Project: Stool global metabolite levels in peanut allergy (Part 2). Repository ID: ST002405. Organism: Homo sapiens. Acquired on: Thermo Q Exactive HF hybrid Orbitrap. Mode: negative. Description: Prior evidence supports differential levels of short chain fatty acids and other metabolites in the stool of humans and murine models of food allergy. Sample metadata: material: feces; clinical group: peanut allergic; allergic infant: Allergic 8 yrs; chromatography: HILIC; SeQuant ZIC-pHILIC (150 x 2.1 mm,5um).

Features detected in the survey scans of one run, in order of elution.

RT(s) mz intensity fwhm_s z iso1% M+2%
699 292.0499 5.4e4 16 - - -
699 98.9659 4.8e4 27 - - -
699 111.0052 4.6e4 17 - - -
699 117.0185 4.5e4 19 - - -
699 359.0982 4.4e4 12 - - -
699 191.0191 4.3e4 8 - - -
699 317.0983 4.2e4 10 - - -
701 157.1228 2.0e5 200 - - -
701 204.0509 1.7e5 54 - - -
701 143.1071 1.5e5 21 - - -
701 260.0773 1.4e5 19 - - -
701 331.1395 1.3e5 15 - - -
701 246.0616 1.2e5 43 - - -
701 96.9764 9.9e4 21 - - -
701 115.0755 9.4e4 15 - - -
701 124.0396 9.4e4 8 - - -
701 153.0550 9.1e4 12 - - -
701 251.0770 8.1e4 23 - - -
701 295.0666 5.8e4 16 - - -
701 146.0251 5.7e4 17 - - -
701 279.0720 5.1e4 9 - - -
701 96.9751 5.0e4 24 - - -
701 278.0338 4.8e4 19 - - -
701 331.0458 4.6e4 16 - - -
701 373.1865 4.6e4 20 - - -
701 131.0899 4.5e4 13 - - -
701 222.9772 4.3e4 9 - - -
701 93.0179 4.3e4 10 - - -
702 94.9628 1.0e5 23 - - -
702 320.0110 7.0e4 16 - - -
702 80.0106 6.2e4 44 - - -
702 223.0279 5.5e4 14 - - -
702 289.1041 5.5e4 12 - - -
702 285.1342 5.3e4 16 - - -
702 89.0083 4.9e4 22 - - -
702 105.9350 4.7e4 13 - - -
702 209.0085 4.5e4 9 - - -
702 337.0773 4.5e4 12 - - -
704 173.0926 1.9e5 19 - - -
704 205.0170 9.7e4 16 - - -
704 188.9622 9.3e4 12 - - -
704 225.0513 9.1e4 10 - - -
705 217.0351 2.6e5 19 - - -
705 241.0544 2.5e5 13 - - -
705 146.4648 1.6e5 13 - - -
705 145.6271 1.5e5 9 - - -
705 262.0931 9.8e4 16 - - -
705 241.0463 9.0e4 16 - - -
705 94.9966 8.0e4 29 - - -
705 566.1840 7.3e4 13 - - -
705 308.0989 6.7e4 7 - - -
705 236.0774 6.2e4 19 - - -
705 174.0764 5.7e4 14 - - -
705 327.0929 5.1e4 17 - - -
705 285.0730 4.4e4 9 - - -
705 159.0657 4.3e4 18 - - -
707 198.0403 2.2e5 14 - - -
707 280.0202 1.2e5 13 - - -
707 269.0665 1.1e5 19 - - -
707 337.0627 1.0e5 19 - - -
707 147.0800 8.9e4 9 - - -
707 274.1050 4.8e4 7 - - -
707 93.0002 4.5e4 13 - - -
708 147.0422 2.5e5 16 1 12 -
708 176.0558 1.5e5 17 - - -
708 221.0662 1.4e5 31 - - -
708 95.9791 1.1e5 20 - - -
708 135.0444 8.5e4 12 - - -
708 235.0456 6.9e4 25 - - -
708 91.0390 6.4e4 10 - - -
708 171.0292 6.3e4 15 - - -
708 342.1301 5.7e4 7 - - -
708 250.0578 4.5e4 7 - - -
709 159.0292 1.7e5 20 - - -
709 174.0811 1.2e5 7 - - -
709 202.0027 1.1e5 19 - - -
709 224.0230 9.9e4 14 - - -
709 247.0930 9.4e4 12 - - -
709 339.0932 9.2e4 32 - - -
709 130.0500 8.3e4 12 - - -
709 132.0659 7.2e4 8 - - -
709 148.0428 6.1e4 7 - - -
709 239.0557 5.4e4 18 - - -
709 219.0698 5.2e4 13 - - -
709 92.0204 5.0e4 16 - - -
709 113.0233 4.9e4 13 - - -
709 129.0182 4.4e4 11 - - -
711 219.0507 2.2e5 27 1 7 -
711 286.0028 1.6e5 21 - - -
711 101.0234 1.0e5 26 - - -
711 274.0568 9.4e4 15 - - -
711 117.0742 6.2e4 5 - - -
712 276.0723 1.1e5 31 - - -
712 343.9948 7.0e4 17 - - -
712 94.9631 6.8e4 21 - - -
713 146.9969 1.3e5 5 - - -
713 173.9985 1.3e5 12 - - -
713 135.0444 5.6e4 9 - - -
713 89.0082 5.2e4 31 - - -
713 243.0620 5.0e4 27 - - -
713 145.0501 4.7e4 14 - - -
713 103.9981 4.6e4 25 - - -
715 186.0403 2.2e5 19 1 13 -
715 132.0020 1.8e5 6 - - -
715 93.0336 1.8e5 21 - - -
715 267.0720 1.1e5 18 - - -
715 193.0171 7.7e4 21 - - -
715 206.0488 6.1e4 13 - - -
715 300.0488 5.9e4 11 - - -
715 143.0344 5.4e4 20 - - -
715 113.0236 4.5e4 11 - - -
716 301.0653 1.1e5 11 - - -
716 130.0504 6.7e4 9 - - -
716 115.0027 6.4e4 10 - - -
716 213.0400 6.2e4 25 - - -
716 75.0076 5.2e4 16 - - -
716 221.0121 4.8e4 22 - - -
716 124.0396 4.5e4 17 - - -
716 173.0928 4.2e4 4 - - -
717 101.0599 1.4e5 16 - - -
717 143.1072 1.2e5 29 - - -
717 96.9687 1.2e5 25 - - -
717 132.0658 6.4e4 6 - - -
717 142.0502 5.2e4 18 - - -
717 114.0188 4.4e4 15 - - -
718 129.0550 8.8e4 43 - - -
718 91.0389 7.2e4 24 - - -
718 115.0756 7.2e4 11 - - -
718 115.0392 5.6e4 14 - - -
718 122.0237 4.3e4 13 - - -
720 114.0552 1.8e5 35 - - -
720 166.0536 1.0e5 31 - - -
720 160.0609 1.0e5 14 - - -
720 87.0077 8.6e4 27 - - -
720 111.0191 8.1e4 28 - - -
720 203.0191 6.5e4 14 - - -
720 185.0087 5.3e4 15 - - -
720 131.0707 5.1e4 19 - - -
720 133.0267 5.0e4 11 - - -
720 200.0560 4.9e4 9 - - -
720 123.9012 4.8e4 18 - - -
720 230.0306 4.2e4 8 - - -
721 147.0619 2.2e5 11 - - -
721 290.0881 1.2e5 15 - - -
721 115.0028 7.7e4 10 - - -
721 259.0459 7.2e4 34 - - -
721 118.0501 5.9e4 25 - - -
721 135.0445 4.6e4 13 - - -
721 194.0041 4.5e4 13 - - -
721 188.0279 4.3e4 8 - - -
722 189.0400 2.7e5 20 1 4 -
722 231.0619 1.8e5 27 - - -
722 287.0496 1.7e5 11 - - -
722 216.0122 8.8e4 14 - - -
722 148.0448 8.6e4 11 - - -
722 214.0354 8.5e4 18 - - -
722 249.0977 8.1e4 26 - - -
722 156.0296 6.0e4 9 - - -
722 275.0884 5.8e4 15 - - -
722 103.9979 4.2e4 17 - - -
723 203.0016 2.6e5 15 1 8 -
723 166.0140 1.6e5 14 - - -
723 271.0460 1.1e5 15 - - -
723 218.0123 1.1e5 13 - - -
723 227.0228 1.0e5 16 - - -
723 115.0756 9.8e4 18 - - -
723 185.0450 9.1e4 20 - - -
723 212.0561 7.1e4 16 - - -
723 192.0589 6.8e4 13 - - -
723 103.0391 6.2e4 14 - - -
723 308.0984 4.6e4 8 - - -
723 264.0724 4.2e4 29 - - -
725 474.1461 5.1e4 13 - - -
725 411.0929 4.8e4 13 - - -
726 90.9849 1.1e5 12 - - -
726 232.0824 9.7e4 15 - - -
726 189.0512 7.1e4 14 - - -
726 299.0884 6.4e4 18 - - -
726 117.0548 4.9e4 13 - - -
727 132.0561 1.9e5 9 - - -
727 121.0286 1.2e5 10 - - -
727 264.0513 1.2e5 14 - - -
727 205.0348 1.2e5 22 - - -
727 275.0774 8.6e4 22 - - -
727 95.9792 7.7e4 22 - - -
727 168.0297 7.1e4 13 - - -
727 259.1187 7.0e4 14 - - -
727 85.0284 5.1e4 25 - - -
727 222.0226 4.7e4 17 - - -
729 205.0713 1.3e5 19 - - -
729 129.0186 1.2e5 8 - - -
729 228.0509 1.0e5 15 - - -
729 134.9603 4.7e4 10 - - -
730 248.0233 1.5e5 15 1 13 -
730 108.0415 1.1e5 11 - - -
730 190.0716 9.8e4 15 - - -
730 128.0346 8.5e4 17 - - -
730 115.0393 4.6e4 9 - - -
730 98.9659 4.3e4 19 - - -
731 111.0080 1.1e5 13 - - -
731 214.0483 5.0e4 17 - - -
731 229.0113 4.7e4 18 - - -
731 126.0165 4.3e4 10 - - -
732 149.0338 1.1e5 4 - - -
732 164.0711 6.4e4 14 - - -
732 223.0458 4.2e4 14 - - -
734 247.0933 2.0e5 17 1 12 -
734 211.0244 7.4e4 14 - - -
734 237.0839 5.0e4 8 - - -
734 118.0502 4.7e4 10 - - -
735 91.0390 7.6e4 13 - - -
735 261.0614 6.7e4 23 - - -
735 243.0177 6.3e4 9 - - -
735 96.9765 5.6e4 5 - - -
735 222.0768 5.4e4 13 - - -
735 273.1344 4.6e4 10 - - -
736 110.9844 1.2e5 16 - - -
736 193.0171 6.8e4 15 - - -
736 98.9658 4.5e4 28 - - -
736 250.0929 4.4e4 9 - - -
736 317.1467 4.2e4 10 - - -
738 345.0980 6.0e4 9 - - -
738 151.0392 6.0e4 27 - - -
738 233.1545 5.3e4 21 - - -
738 258.0703 4.6e4 12 - - -
738 368.1461 4.5e4 12 - - -
738 176.0710 4.3e4 16 - - -
738 94.9632 4.2e4 11 - - -
739 196.0697 2.2e5 13 - - -
739 121.0287 1.4e5 16 - - -
739 349.1839 1.0e5 16 - - -
739 123.9014 7.4e4 17 - - -
739 487.1669 6.3e4 29 - - -
739 243.0983 5.5e4 8 - - -
739 92.0207 5.3e4 11 - - -
739 322.1251 5.3e4 11 - - -
739 512.2512 4.2e4 14 - - -
740 260.0233 1.1e5 17 - - -
740 89.0081 5.2e4 16 - - -
741 96.9687 1.1e5 31 - - -
741 174.0463 1.0e5 13 - - -
741 147.0074 9.1e4 13 - - -
741 175.0848 7.0e4 15 - - -
741 92.0205 5.3e4 30 - - -
743 146.6066 2.2e5 5 - - -
743 147.4532 2.1e5 5 - - -
743 116.7184 1.1e5 8 - - -
743 117.3193 1.1e5 8 - - -
743 296.0702 1.1e5 17 - - -
743 251.0032 9.9e4 15 - - -
743 139.0004 7.7e4 11 - - -
743 201.0401 6.6e4 8 - - -
743 344.1069 5.3e4 8 - - -
744 164.0711 7.4e4 19 - - -
744 489.1458 6.3e4 12 - - -
744 96.2169 4.5e4 10 - - -
746 337.0232 1.5e5 11 - - -
746 341.1087 1.4e5 36 - - -
746 203.0668 1.2e5 30 - - -
746 302.0562 1.1e5 13 - - -
746 166.0537 9.9e4 15 - - -
746 111.0191 9.5e4 35 - - -
746 139.0006 8.1e4 8 - - -
746 87.0076 7.3e4 9 - - -
746 146.6401 6.5e4 12 - - -
746 249.0614 6.4e4 6 - - -
746 147.4195 6.1e4 12 - - -
746 174.9853 6.0e4 11 - - -
747 195.0408 2.0e5 6 - - -
747 101.0598 1.6e5 82 - - -
747 317.0488 1.2e5 12 - - -
747 115.0390 6.8e4 12 - - -
747 95.9791 6.8e4 30 - - -
748 85.0284 1.3e5 19 - - -
748 90.0266 7.4e4 28 - - -
748 80.0107 7.2e4 94 - - -
748 93.0003 4.7e4 8 - - -
748 318.1306 4.3e4 6 - - -
750 121.0287 1.3e5 23 - - -
750 186.0402 1.3e5 15 - - -
750 221.0122 7.6e4 12 - - -
750 528.2350 6.6e4 10 - - -
750 203.0193 5.6e4 18 - - -
750 210.0517 5.5e4 11 - - -
750 116.7186 5.3e4 8 - - -
750 244.0282 5.0e4 15 - - -
750 202.9869 4.4e4 8 - - -
751 119.0233 9.1e4 8 - - -
751 123.0271 6.8e4 5 - - -
751 220.1188 5.7e4 10 - - -
751 98.0237 4.4e4 18 - - -
751 94.9964 4.4e4 18 - - -
752 115.0756 1.3e5 26 - - -
752 82.5025 1.1e5 20 - - -
752 102.0551 7.7e4 23 - - -
752 91.0389 6.4e4 23 - - -
752 159.0290 6.1e4 12 - - -
752 187.9958 5.7e4 7 - - -
752 156.9422 5.6e4 22 - - -
752 146.0566 5.5e4 6 - - -
752 89.0384 5.4e4 49 - - -
752 122.0479 4.7e4 19 - - -
752 122.9665 4.5e4 22 - - -
752 305.1352 4.2e4 11 - - -
753 157.0135 1.9e5 13 - - -
753 111.0191 1.0e5 27 - - -
753 195.0294 6.5e4 18 - - -
753 239.0672 5.9e4 13 - - -
753 110.9845 5.3e4 24 - - -
753 223.0278 5.1e4 12 - - -
753 118.0501 4.9e4 13 - - -
755 134.9604 7.5e4 16 - - -
755 221.0663 4.4e4 21 - - -
757 309.1457 1.1e5 18 1 18 -
757 172.0246 6.6e4 26 - - -
757 245.9383 5.0e4 18 - - -
757 131.0818 4.5e4 8 - - -
758 223.0456 6.8e4 15 - - -
758 89.0386 5.1e4 5 - - -
758 330.1306 4.8e4 16 - - -
758 279.1462 4.7e4 16 - - -
759 114.0552 1.5e5 24 - - -
759 116.0166 1.2e5 4 - - -
759 133.0134 8.8e4 5 - - -
759 262.0389 7.6e4 14 - - -
759 248.0231 5.1e4 16 - - -
759 187.9960 4.7e4 13 - - -
759 104.0343 4.5e4 10 - - -
760 305.0878 2.5e5 16 - - -
760 207.0506 1.6e5 21 1 10 15
760 123.0274 1.1e5 8 - - -
760 166.0538 9.1e4 112 - - -
760 173.0086 7.2e4 15 - - -
760 167.9965 5.5e4 14 - - -
760 335.0620 5.2e4 15 - - -
760 164.0712 5.2e4 62 - - -
760 229.0827 5.1e4 15 - - -
760 89.0084 4.9e4 14 - - -
760 218.0127 4.6e4 14 - - -
760 121.9997 4.6e4 14 - - -
760 222.9751 4.2e4 16 - - -
762 144.9816 1.9e5 4 1 3 -
762 115.0756 9.2e4 7 - - -
762 103.0391 7.2e4 7 - - -
762 129.0549 6.8e4 16 - - -
762 134.9605 6.4e4 9 - - -
762 128.0346 6.1e4 23 - - -
763 240.0509 7.0e4 15 - - -
763 182.0087 4.4e4 12 - - -
765 233.0776 8.2e4 25 - - -
765 279.0832 6.7e4 13 - - -
765 360.1410 5.5e4 14 - - -
765 150.0302 5.1e4 13 - - -
765 314.0882 4.8e4 13 - - -
765 122.9668 4.6e4 11 - - -
766 128.0168 2.3e5 9 - - -
766 132.0295 8.2e4 9 - - -
766 166.9957 7.0e4 12 - - -
766 115.0755 6.9e4 6 - - -
766 259.0458 5.6e4 24 - - -
767 144.9819 2.0e5 10 - - -
768 103.0391 6.1e4 7 - - -
768 134.9604 5.6e4 42 - - -
768 161.0450 4.6e4 25 - - -
770 145.0445 1.6e5 10 - - -
770 121.0287 1.2e5 13 - - -
770 171.0293 1.1e5 14 - - -
770 191.0192 1.0e5 13 - - -
770 129.0550 6.0e4 13 - - -
770 228.0509 5.4e4 16 - - -
770 318.1305 5.1e4 18 - - -
772 103.0213 6.0e4 6 - - -
773 102.0551 5.8e4 18 - - -
773 91.0389 5.8e4 29 - - -
773 239.0162 5.1e4 15 - - -
773 156.9425 4.7e4 37 - - -
773 131.0708 4.2e4 13 - - -
775 247.0306 2.0e5 14 - - -
775 95.9792 6.5e4 18 - - -
775 165.0402 4.6e4 37 - - -
777 114.0552 1.1e5 15 - - -
779 246.1095 7.3e4 15 - - -
779 122.9668 5.2e4 22 - - -
779 102.9836 4.6e4 21 - - -
780 111.0191 6.5e4 12 - - -
780 102.0551 6.1e4 24 - - -
781 121.0287 1.0e5 12 - - -
781 115.0756 8.7e4 14 - - -
781 129.0550 6.1e4 13 1 11 -
781 325.0773 5.6e4 13 1 16 -
781 229.0350 5.4e4 20 - - -
783 262.0567 1.4e5 18 1 11 -
783 132.9847 7.3e4 6 - - -
783 131.0342 6.1e4 15 - - -
783 194.9964 4.2e4 16 - - -
784 247.0457 2.6e5 14 1 9 -
784 187.0242 1.5e5 12 - - -
784 309.0978 5.0e4 17 - - -
784 89.0388 4.4e4 12 - - -
784 202.0353 4.2e4 20 - - -
